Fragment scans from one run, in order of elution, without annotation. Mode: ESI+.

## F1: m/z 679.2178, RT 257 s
107.0483=40 166.1045=36 207.1435=40 249.0870=57 267.1165=36 319.1217=36 337.1028=538 338.1044=186 341.1726=36 365.1351=999 366.1353=245 367.1442=104 375.2019=40 381.1159=40 430.9367=37 444.1988=37 510.7841=40 517.2931=39.

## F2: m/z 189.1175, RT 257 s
103.0532=195 104.9808=203 104.9999=279 107.0470=398 107.0874=186 108.0513=203 115.0555=220 119.8702=220 121.0638=305 128.0622=296 131.0481=254 145.0658=195 147.0781=356 161.0584=195 170.0673=999 179.0712=965 187.0725=220 187.1084=330.

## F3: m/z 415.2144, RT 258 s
97.0984=236 125.0929=278 143.0698=133 171.0989=245 189.1121=265 190.1155=129 197.1098=108 218.0832=104 219.1031=112 227.1263=999 228.1299=257 255.1065=116 261.1136=112 267.1100=104 397.2180=394 398.2237=129 399.2368=178 413.2683=124.

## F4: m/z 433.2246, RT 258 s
97.1000=50 125.0934=86 171.0992=131 189.1091=62 227.1262=812 228.1295=120 245.1360=536 246.1394=125 397.2190=307 398.2234=103 399.2238=34 415.2307=999 416.2345=214 417.2339=86.

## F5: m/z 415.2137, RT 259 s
109.1007=141 125.0929=288 167.0745=198 171.0988=604 185.1197=169 217.0782=220 227.1268=999 245.1335=147 261.1062=327 274.0872=152 305.0524=147 337.1048=147 349.6561=164 361.2380=164 381.1895=181 397.2195=288 413.1541=181 413.2464=231.

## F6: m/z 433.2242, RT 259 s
125.0982=74 171.0982=59 227.1257=624 228.1306=68 233.0832=155 241.1396=61 245.1354=410 246.1375=78 293.1390=74 353.2192=55 365.1287=72 397.2194=355 398.2251=151 413.2078=65 415.2315=999 416.2323=240 431.2069=57 433.2240=79.

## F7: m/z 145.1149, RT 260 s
95.1318=120 99.0738=97 103.0740=952 103.9506=88 109.0633=92 109.0980=444 110.0080=143 110.1039=116 115.0741=597 117.0906=999 127.1092=208 129.0873=111 135.1011=92 142.0444=116 143.0556=111 143.1032=88.

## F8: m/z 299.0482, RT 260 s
105.0319=120 107.0479=999 108.0499=202 133.0615=111 159.0826=87 177.0881=144 191.0023=199 209.0111=102 210.9840=105 223.0257=111 250.9781=90 257.2440=120 258.2499=171 266.9975=111 281.0505=295 282.0506=132 283.0383=190 297.0752=114.

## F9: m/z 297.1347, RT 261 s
105.0319=160 107.0195=75 107.0479=999 108.0500=125 110.9713=64 133.0651=290 133.0912=66 134.0654=80 135.1195=64 148.9845=72 149.1277=80 150.0420=69 177.0907=224 187.1431=66 201.1676=80 257.2477=147 275.2521=91 279.2625=66.

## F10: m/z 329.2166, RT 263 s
105.0326=534 109.0991=75 121.0979=72 149.0580=999 149.1251=83 153.0866=72 157.1221=368 167.1102=105 173.1182=102 193.0914=83 223.0790=77 237.0975=97 269.1164=89 277.2149=89 285.0966=75 293.2090=310 295.2232=282 311.2136=111.

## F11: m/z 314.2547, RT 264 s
105.0320=241 106.0360=118 134.1137=73 149.0589=999 150.0620=68 151.9794=71 177.0877=332 179.1161=71 181.0790=62 199.1443=71 254.0660=65 261.1595=79 277.2164=68 278.2466=259 279.2478=135 296.2105=73 296.2560=71 312.2615=85.

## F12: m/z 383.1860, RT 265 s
105.0298=561 115.0738=634 133.0981=682 153.0992=536 155.1082=999 177.0831=634 178.9957=634 183.0643=658 189.0930=561 190.1251=585 201.0541=634 205.0571=658 223.0823=609 223.1031=536 286.1185=536 288.1432=585 374.6887=561 381.1870=926.

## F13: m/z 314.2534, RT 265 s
103.9425=76 105.0321=299 123.1156=64 149.0586=999 150.0618=186 150.0835=70 155.1057=73 157.0829=79 160.9891=73 177.0895=207 181.1219=70 185.1252=67 232.0948=79 236.1499=85 256.2671=64 271.0544=107 291.1614=67 294.2137=67.

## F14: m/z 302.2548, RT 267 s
105.0312=51 109.0653=33 113.0581=38 183.1736=47 196.0561=41 198.1026=34 200.2006=40 234.2178=47 236.2366=139 237.2385=64 238.2471=54 246.2209=36 249.2170=54 254.2530=52 264.2324=47 266.2463=999 267.2470=274 284.2534=114.

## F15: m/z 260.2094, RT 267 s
103.0545=174 106.0858=999 110.9713=182 113.0584=191 115.0715=217 125.0933=243 151.1129=200 157.0703=174 165.0835=174 199.1673=547 218.0858=209 223.1326=200 225.1506=200 227.1598=182 229.0876=278 241.9778=182 242.2056=348 258.1161=200.

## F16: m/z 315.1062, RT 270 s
105.0333=396 106.0358=124 149.0583=999 150.0625=359 153.1261=105 161.0848=74 161.1281=77 164.0735=77 175.0726=74 177.0880=77 187.1077=77 189.1666=71 206.1259=80 207.1347=114 226.0883=74 277.0534=74 296.2505=84 306.1435=77.

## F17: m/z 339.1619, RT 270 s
161.0924=32 239.1286=39 323.1765=35 337.1022=999.

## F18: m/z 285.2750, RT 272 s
95.0849=147 107.0462=160 154.0748=160 177.0512=153 207.1349=233 209.2117=153 218.0803=166 225.2254=147 230.9935=186 240.2284=999 241.2344=406 242.2409=147 243.2331=286 245.1708=160 251.1496=153 255.0463=147 258.2408=147 268.2596=173.

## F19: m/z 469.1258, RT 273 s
106.0345=553 107.0874=532 111.0803=489 147.0808=489 183.1019=701 221.8664=553 233.0791=850 243.0492=489 269.0743=489 305.1670=510 309.1147=510 339.1447=532 400.1526=553 411.1561=638 435.3058=999 437.2534=532 467.2322=659 467.2610=914.

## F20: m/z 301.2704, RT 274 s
91.0519=64 113.0572=102 123.0803=56 131.0008=59 133.0866=61 155.9884=69 188.1318=59 202.1521=56 208.0400=56 223.0852=56 240.2305=999 241.2349=207 247.1672=61 254.1549=85 254.2494=56 255.2019=61 262.2306=64 285.2769=92.

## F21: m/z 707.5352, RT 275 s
111.0649=65 155.0883=68 227.1315=83 230.1180=73 240.2291=110 241.2406=75 276.1845=63 345.1611=123 365.1343=999 365.2727=83 366.1357=316 366.1946=65 367.1418=95 369.1888=63 433.9173=65 438.2267=73 569.5947=93 574.8499=73.

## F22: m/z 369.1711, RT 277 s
98.9744=276 117.0916=299 145.1189=299 147.1156=322 155.0859=345 161.1304=299 175.1385=276 191.1847=264 196.0535=299 239.1166=276 251.0488=999 251.1906=264 252.0484=379 265.1169=276 350.2688=322 366.1335=414 367.1412=701 367.2268=414.

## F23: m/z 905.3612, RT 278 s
128.0638=549 131.0486=549 147.1171=524 173.1367=999 193.0475=524 240.2338=724 247.1298=549 303.2010=549 333.1705=599 352.8757=524 423.7648=700 479.1229=675 485.6817=774 547.1678=574 638.0214=724 737.3121=724 789.3837=574 867.4287=724.

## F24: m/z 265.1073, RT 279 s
123.0075=156 129.0225=152 139.0043=140 141.0222=172 147.0313=160 159.0357=109 165.0429=222 166.9996=117 185.0094=308 202.0691=129 203.0190=222 229.0883=999 229.1931=133 231.0885=160 238.0971=105 257.0678=507 258.0729=164 259.0786=136.

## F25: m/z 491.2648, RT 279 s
101.0583=79 111.0427=134 201.1110=146 273.1685=999 274.1713=112 401.2159=808 402.2187=111 473.2733=425 474.2757=85.

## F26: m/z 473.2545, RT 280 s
101.0572=157 111.0426=160 129.0527=84 183.0992=158 201.1104=410 202.1118=42 203.1143=31 219.1209=35 255.1586=112 256.1577=41 265.1173=71 273.1685=139 274.1706=47 327.2207=39 383.2028=40 384.1998=33 401.2153=999 402.2188=120.

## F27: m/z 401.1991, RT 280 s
105.0358=96 111.0430=501 129.0218=88 129.0522=107 132.0976=107 163.0732=262 177.0909=81 183.1006=122 189.1120=88 201.1110=999 202.1122=254 209.1455=88 229.0878=96 255.1613=103 267.1211=96 270.1254=122 273.1684=210 399.2292=177.

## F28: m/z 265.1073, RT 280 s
111.0412=253 119.0835=158 120.0923=171 129.0218=392 145.1031=164 166.9997=506 183.0723=158 185.0083=405 203.0244=272 205.1282=171 213.0788=164 221.0301=215 229.0899=999 238.0950=234 247.1430=171 253.1100=304 257.0694=588 262.1276=196.

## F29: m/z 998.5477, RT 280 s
113.0460=59 184.1013=83 201.1115=270 202.1108=79 255.1560=69 264.1517=73 273.1690=455 310.2027=63 401.2141=193 473.2721=305 474.2760=140 475.2841=59 491.2820=262 508.3067=315 509.3134=106 510.2512=75 513.2656=999 514.2670=213.

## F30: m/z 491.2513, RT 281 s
101.0571=76 109.0654=34 111.0427=260 112.0508=42 129.0517=76 201.1112=296 205.0884=38 257.1354=48 273.1675=999 274.1686=166 291.1787=74 401.2166=834 402.2164=285 403.2203=132 457.2342=43 473.2731=416 474.2752=131 475.2758=55.

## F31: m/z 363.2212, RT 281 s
100.0275=124 105.0318=267 106.0346=262 129.0531=235 155.0692=157 157.0829=115 163.0738=999 163.1302=193 164.0780=566 165.0778=138 184.1041=134 201.1115=456 202.1041=115 216.0300=115 217.1049=138 223.0794=115 245.1347=497 250.1299=138.

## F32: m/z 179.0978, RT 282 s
91.0539=73 105.0293=219 105.0665=82 106.0366=97 115.9714=76 117.0634=143 119.0879=76 123.0429=999 124.0471=125 131.0851=79 139.0193=109 145.0171=76 161.0946=328 162.1008=118 163.1164=103 165.9740=76 168.0629=79 177.0906=182.

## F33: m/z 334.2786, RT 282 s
102.0552=67 105.0332=246 106.0358=133 116.9992=50 149.0582=999 149.0928=65 150.0621=258 179.1075=86 199.1081=65 201.1134=56 209.0768=52 217.1069=52 280.2620=115 293.0645=85 298.2739=207 316.2820=584 317.2847=282 318.2920=81.

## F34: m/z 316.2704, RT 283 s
105.0327=38 149.0580=107 177.0898=42 197.1874=36 214.2150=33 250.2512=155 263.2385=31 278.2448=38 280.2622=999 281.2649=194 298.2716=94.

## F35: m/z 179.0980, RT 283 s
91.0528=125 99.9858=73 105.0348=244 105.0672=314 113.9717=76 115.0099=79 115.0510=122 117.0667=177 118.0755=110 119.0816=70 123.0426=999 124.0497=152 131.0464=73 147.0312=113 161.0929=420 163.1151=76 168.0396=70 177.0892=186.

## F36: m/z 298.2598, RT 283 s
105.0286=98 107.0854=54 133.0661=64 137.1307=79 177.0893=107 178.0952=77 178.1509=54 236.0644=64 239.2335=59 250.2496=168 257.2458=227 262.2482=95 268.2663=82 271.0842=89 278.1243=57 278.2427=61 280.2617=999 281.2647=188.

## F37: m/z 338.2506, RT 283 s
105.0318=689 107.0813=689 111.0741=792 132.9720=827 157.0182=792 171.1465=861 177.0879=792 199.0907=827 215.0173=930 234.0101=723 237.1317=689 252.1401=999 260.0878=964 262.9976=689 294.0999=689 295.0997=723 305.1915=758 312.1003=723.

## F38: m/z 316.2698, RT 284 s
95.0872=33 105.0324=137 109.0985=56 149.0579=740 150.0630=36 177.0881=88 178.0921=34 197.1880=101 214.2149=40 250.2505=170 251.2542=51 278.2471=38 280.2618=999 281.2654=248 292.0619=38 298.2740=119 299.2714=43.

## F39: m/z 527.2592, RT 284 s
124.9845=338 165.0837=338 175.1516=338 199.1079=324 202.0588=352 224.1704=352 225.1549=422 229.1600=338 235.1274=338 261.1123=718 267.1114=380 287.1686=535 337.1025=830 365.1389=999 494.2719=338 505.5403=380 524.2391=366 525.2623=492.

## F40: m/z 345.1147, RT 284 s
105.0328=523 106.0342=192 123.0472=51 147.0808=49 163.0735=999 164.0753=155 164.1068=49 175.1138=52 177.0901=251 178.0951=52 207.1034=52 219.0944=49 220.1227=64 227.1600=56 247.1047=51 299.0781=58 309.2053=51 311.0858=60.

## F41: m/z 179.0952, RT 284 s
91.0538=30 105.0325=969 106.0346=137 123.0428=300 131.0486=30 157.1277=35 177.0894=999.

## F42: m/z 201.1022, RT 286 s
101.0590=568 102.0599=119 105.0386=165 111.0423=999 112.0458=165 129.0240=125 129.0529=954 130.0569=136 137.0928=136 153.0647=131 155.1056=142 158.1486=125 166.9999=125 168.9841=131 183.0972=216 185.0094=165 185.1224=148 199.0574=131.

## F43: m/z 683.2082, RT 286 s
105.0326=393 160.9890=115 163.0756=414 167.0032=197 177.0901=748 197.0109=155 203.0182=160 257.0675=123 258.0716=118 275.0795=123 323.1477=299 343.1494=375 345.1294=999 346.1304=142 361.1035=406 365.1346=477 366.1305=121 379.1048=351.

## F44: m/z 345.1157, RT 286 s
105.0320=373 106.0359=81 163.0735=999 164.0754=171 169.0461=40 177.0897=309 224.1018=42 291.1966=39.

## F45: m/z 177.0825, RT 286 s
105.0317=999 106.0361=129 107.0380=36 107.0668=46 123.0418=274 124.0472=85 125.0022=84 131.9993=36 133.0980=70 137.9840=40 139.0018=40 149.0160=47.

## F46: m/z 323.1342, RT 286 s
101.0567=34 105.0329=309 106.0347=44 111.0432=39 123.0425=80 177.0892=999 178.0938=190 201.1112=108 321.1044=45 321.1597=32.

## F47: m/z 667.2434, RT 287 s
111.0419=199 155.0680=579 156.0730=120 173.0811=163 217.1021=74 323.1510=91 345.1263=999 346.1326=223 353.2257=86 365.1353=74 455.1880=89 467.2252=94 475.2599=74 527.2359=98 649.3060=804 650.3104=252 651.3134=130 652.3284=106.

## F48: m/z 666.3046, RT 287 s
101.0589=35 111.0428=119 113.0599=41 114.0629=34 127.0733=68 137.0585=45 155.0687=779 156.0717=56 173.0790=151 217.1048=108 218.1058=36 365.1349=36 415.2287=38 605.2715=33 649.3050=999 650.3076=405 651.3110=108 652.3151=33.

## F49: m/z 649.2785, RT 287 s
111.0421=291 113.0575=153 149.0573=178 149.0961=98 155.0687=999 156.0700=334 173.0787=213 217.1055=221 287.1650=78 307.1532=75 337.1013=547 338.1060=176 365.1279=100 477.2183=75 523.2605=73 596.3304=90 605.2779=171 606.2784=73.

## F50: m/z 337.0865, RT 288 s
111.0488=214 116.9990=194 123.0449=234 149.0597=204 152.0970=224 177.0865=408 217.9950=275 243.0243=204 253.0751=194 254.1547=275 255.0831=245 262.1242=194 277.1070=194 298.1778=194 314.1297=204 318.2128=234 335.1760=224 335.2152=999.

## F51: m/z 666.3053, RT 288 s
111.0405=229 127.0700=95 155.0684=584 156.0708=115 173.0776=303 217.1026=160 287.1683=95 337.0976=112 352.2107=63 365.1315=89 366.1440=78 588.2730=76 605.2696=86 613.3600=78 649.3022=999 650.3107=368 651.3097=89 653.3326=63.

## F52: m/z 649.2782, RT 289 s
105.0316=122 111.0432=191 127.0763=110 155.0688=376 217.1057=130 227.1268=87 288.2887=133 305.2058=81 315.1118=101 316.1201=81 335.2187=96 336.2213=98 337.1020=999 338.1077=211 347.1879=84 365.1344=84 477.2181=93 647.3954=98.

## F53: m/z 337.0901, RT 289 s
118.0767=33 137.1049=36 151.0762=35 163.1107=38 177.0894=66 184.1498=35 229.1418=35 238.1182=38 257.2480=42 263.9977=38 287.0201=41 297.1590=38 317.2933=35 321.1953=35 334.2918=90 335.1712=89 335.2176=999 335.2908=52.

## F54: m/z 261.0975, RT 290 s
127.0769=756 147.0976=594 160.1047=567 170.1049=594 173.0676=891 174.9831=540 190.1248=675 190.9591=540 205.0825=621 205.1195=594 209.1511=675 229.0726=729 243.2305=405 254.9540=594 259.0895=999.

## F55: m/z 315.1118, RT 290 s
105.0326=382 106.0365=56 111.0153=60 122.9875=80 125.0599=53 149.0581=999 150.0607=191 177.0916=225 227.0609=56 235.0784=65 244.1631=56 270.1220=56 279.1940=63 279.2257=82 287.1111=60 296.0441=63 298.2739=58 312.3352=56.

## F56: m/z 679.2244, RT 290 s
95.0813=54 107.0853=58 179.0035=54 335.2150=298 336.2171=58 337.0997=408 337.1909=54 338.1038=169 365.1349=999 366.1378=259 367.1361=78 452.2842=52 511.0712=54 523.2241=56 560.3040=54 623.3340=56 639.3371=58 668.0092=60.

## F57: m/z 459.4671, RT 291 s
103.0383=92 105.0317=92 107.0832=97 123.0750=97 135.0755=97 137.0630=92 142.0798=92 173.1444=118 230.2454=999 231.2439=231 241.1579=105 316.0531=113 344.1275=118 353.1592=101 395.3190=101 399.1706=118 400.0887=92 401.0835=101.

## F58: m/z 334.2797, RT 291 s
105.0314=309 106.0353=76 117.0721=71 137.0584=61 149.0582=999 150.0611=191 152.1510=54 153.0548=54 170.0116=56 203.1425=64 223.0613=69 227.1449=61 249.0021=78 295.0174=54 298.2684=176 299.2738=56 316.2809=365 317.2864=69.

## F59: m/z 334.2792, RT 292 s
105.0323=214 139.0815=44 149.0579=999 150.0620=123 165.0862=44 236.0489=42 247.1296=46 253.2776=52 254.1833=54 269.0710=48 270.2786=92 280.2596=65 281.2428=48 295.0312=46 299.2155=46 316.2811=119 317.2809=56 332.3132=262.

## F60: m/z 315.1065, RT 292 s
101.9474=105 105.0313=537 107.0812=93 121.0987=152 137.0561=105 139.1087=105 149.0578=999 150.0588=222 151.0714=97 177.0900=365 227.0640=97 274.1430=124 280.2582=245 285.1875=120 298.2715=272 299.2774=295 304.1987=101 313.1640=93.

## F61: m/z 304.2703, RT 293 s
111.0740=55 113.0546=55 129.0466=62 136.1151=51 167.0410=62 215.0667=68 238.2534=72 239.2536=62 242.2481=82 250.2496=131 251.2320=100 256.2627=228 267.2011=57 268.2615=921 269.2673=187 286.2715=999 287.2739=211 288.2825=59.

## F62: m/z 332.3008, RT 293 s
98.9870=43 99.0773=38 105.0326=341 106.0360=66 149.0582=999 149.0938=41 150.0599=158 155.1021=41 173.1158=109 183.1396=40 194.9943=38 213.1467=38 217.0803=56 279.2303=54 280.2346=58 313.2813=40 314.1758=40 328.2461=48.

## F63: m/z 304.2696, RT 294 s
105.0347=166 111.0425=192 113.0605=352 114.0608=186 159.1202=160 163.0768=154 183.1449=173 183.2041=147 217.0735=166 219.1275=160 222.1181=147 228.1018=179 247.1711=160 256.2589=666 257.2690=320 268.2585=544 286.2714=999 287.2717=154.

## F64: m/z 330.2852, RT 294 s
105.0324=278 106.0325=52 107.9677=37 110.1018=34 121.9250=38 127.1049=35 143.1103=34 149.0578=999 150.0625=155 174.9896=45 181.0523=37 196.9982=62 261.2154=72 265.2161=58 294.2750=199 295.2739=58 296.2328=37 324.3781=49.

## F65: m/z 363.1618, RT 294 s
99.0792=105 105.0335=533 106.0351=155 127.0735=109 133.0590=96 145.1223=101 149.0233=130 163.0737=999 164.0766=604 175.1174=96 209.1196=109 233.0953=96 235.0603=105 239.1810=101 255.2304=92 265.0941=96 361.1964=134 361.2296=105.

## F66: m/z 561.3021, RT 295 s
213.1089=301 227.1252=658 231.1220=209 245.1379=220 261.1059=213 355.2065=400 356.2138=275 365.1364=323 366.1350=279 369.2223=397 370.2318=198 373.2197=617 383.2061=202 387.2344=474 401.2163=757 525.3053=742 543.3150=999 544.3177=320.

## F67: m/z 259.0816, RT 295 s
105.0338=691 113.0587=589 123.0759=563 125.0956=538 141.1218=538 164.0894=563 168.0834=487 177.0936=563 187.1758=640 195.1732=538 199.1276=563 207.1406=589 209.1542=512 219.0532=615 221.2124=512 223.0941=538 224.1262=563 225.1441=999.

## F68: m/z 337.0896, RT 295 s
91.0557=279 105.0318=279 111.0803=267 123.0384=244 177.0934=279 183.0831=325 198.1805=279 213.1612=290 218.0921=290 247.1078=267 255.0872=279 257.2419=267 289.1700=255 296.0635=244 305.8273=255 319.1870=395 335.1806=441 335.2174=999.

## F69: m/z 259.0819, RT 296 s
95.0814=560 97.1043=560 103.0715=560 109.1028=585 129.0670=585 139.1134=731 155.0388=560 163.0718=999 164.0784=828 166.0840=585 179.0015=634 179.0648=634 189.1244=609 196.9174=634 208.0515=560 217.0129=560 217.0832=828 257.2434=877.

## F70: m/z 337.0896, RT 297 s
105.0331=320 142.1131=282 153.1606=269 174.0718=320 189.1448=384 211.0965=294 220.0901=282 222.1329=269 253.0720=320 260.0843=282 261.9409=282 275.2073=397 284.0303=269 293.1764=282 295.1849=307 303.1593=307 335.1853=320 335.2138=999.

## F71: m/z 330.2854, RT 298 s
105.0323=150 149.0581=999 150.0595=129 211.2043=39 262.2495=46 264.2682=86 265.2129=42 277.2152=36 277.2486=50 278.2540=30 292.2600=69 294.2764=605 295.2793=212 296.2814=43 312.2879=144 313.2923=55.

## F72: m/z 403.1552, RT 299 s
105.0325=999 111.0195=284 129.0472=493 138.9854=333 171.0969=259 174.0744=333 185.1331=296 186.1137=308 201.1085=555 202.1096=271 229.1388=284 256.1109=358 281.1394=271 283.2033=284 286.1945=284 347.2251=259 366.0261=271 383.2450=321.

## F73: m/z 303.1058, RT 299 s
105.0296=757 107.0750=403 113.0574=999 133.0980=338 143.1007=387 149.0571=548 151.0360=354 153.0203=403 189.0983=387 191.0169=387 238.0661=419 238.1029=451 243.0584=419 251.1494=338 264.1140=467 273.1201=483 285.2767=741 287.1785=354.

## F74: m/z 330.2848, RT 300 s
105.0321=253 106.0387=66 149.0585=999 150.0625=130 151.0948=51 211.1986=81 216.0709=57 237.1132=51 251.0582=53 264.2624=91 275.0854=60 275.2122=83 277.2131=81 292.2633=55 294.2769=380 295.2189=81 295.2775=111 313.2899=55.

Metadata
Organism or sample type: Homo sapiens
MS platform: maXis
Preparation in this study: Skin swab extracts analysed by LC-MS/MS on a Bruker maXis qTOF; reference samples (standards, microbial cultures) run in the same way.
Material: skin swab
Data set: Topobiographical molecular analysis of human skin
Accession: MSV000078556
